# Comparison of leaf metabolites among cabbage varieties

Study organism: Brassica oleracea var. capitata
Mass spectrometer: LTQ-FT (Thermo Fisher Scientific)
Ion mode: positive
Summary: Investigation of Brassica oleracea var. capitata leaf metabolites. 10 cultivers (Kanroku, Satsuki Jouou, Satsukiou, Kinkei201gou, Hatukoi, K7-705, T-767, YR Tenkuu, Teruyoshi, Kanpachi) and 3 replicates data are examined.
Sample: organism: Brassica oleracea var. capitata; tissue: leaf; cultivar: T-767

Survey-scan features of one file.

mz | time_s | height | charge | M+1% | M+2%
1218.776 | 3223 | 2.3e4 | 1 | 82 | -
540.447 | 3223 | 1.4e4 | - | - | -
539.619 | 3223 | 1.3e4 | - | - | -
1214.178 | 3223 | 1.3e4 | - | - | -
810.938 | 3223 | 9.3e3 | - | - | -
824.509 | 3224 | 1.7e4 | - | - | -
612.289 | 3224 | 1.0e4 | - | - | -
1121.734 | 3224 | 9.2e3 | - | - | -
1383.402 | 3224 | 9.2e3 | - | - | -
308.000 | 3226 | 3.7e4 | - | - | -
309.997 | 3226 | 3.3e4 | - | - | -
1495.675 | 3226 | 1.7e4 | - | - | -
1125.759 | 3226 | 1.6e4 | - | - | -
1122.643 | 3226 | 1.2e4 | - | - | -
376.052 | 3226 | 6.8e3 | - | - | -
381.026 | 3226 | 6.3e3 | - | - | -
810.453 | 3228 | 1.3e4 | - | - | -
742.355 | 3228 | 1.3e4 | - | - | -
925.273 | 3228 | 1.2e4 | - | - | -
376.020 | 3229 | 1.4e4 | - | - | -
378.018 | 3229 | 1.1e4 | - | - | -
235.161 | 3229 | 7.5e3 | - | - | -
609.315 | 3229 | 5.3e3 | - | - | -
382.029 | 3231 | 3.1e4 | - | - | -
824.535 | 3231 | 1.7e4 | 1 | 78 | -
628.499 | 3231 | 1.6e4 | - | - | -
1084.690 | 3231 | 1.5e4 | - | - | -
729.369 | 3233 | 1.4e4 | - | - | -
359.747 | 3233 | 1.1e4 | - | - | -
236.169 | 3233 | 9.5e3 | - | - | -
1001.288 | 3233 | 8.5e3 | - | - | -
381.037 | 3234 | 3.9e4 | - | - | -
496.421 | 3234 | 1.2e4 | - | - | -
609.270 | 3236 | 3.6e4 | - | - | -
269.814 | 3236 | 1.5e4 | - | - | -
235.173 | 3236 | 1.2e4 | - | - | -
818.915 | 3236 | 1.1e4 | - | - | -
1220.345 | 3236 | 1.1e4 | 1 | 107 | -
541.281 | 3237 | 1.4e4 | - | - | -
269.809 | 3237 | 1.1e4 | - | - | -
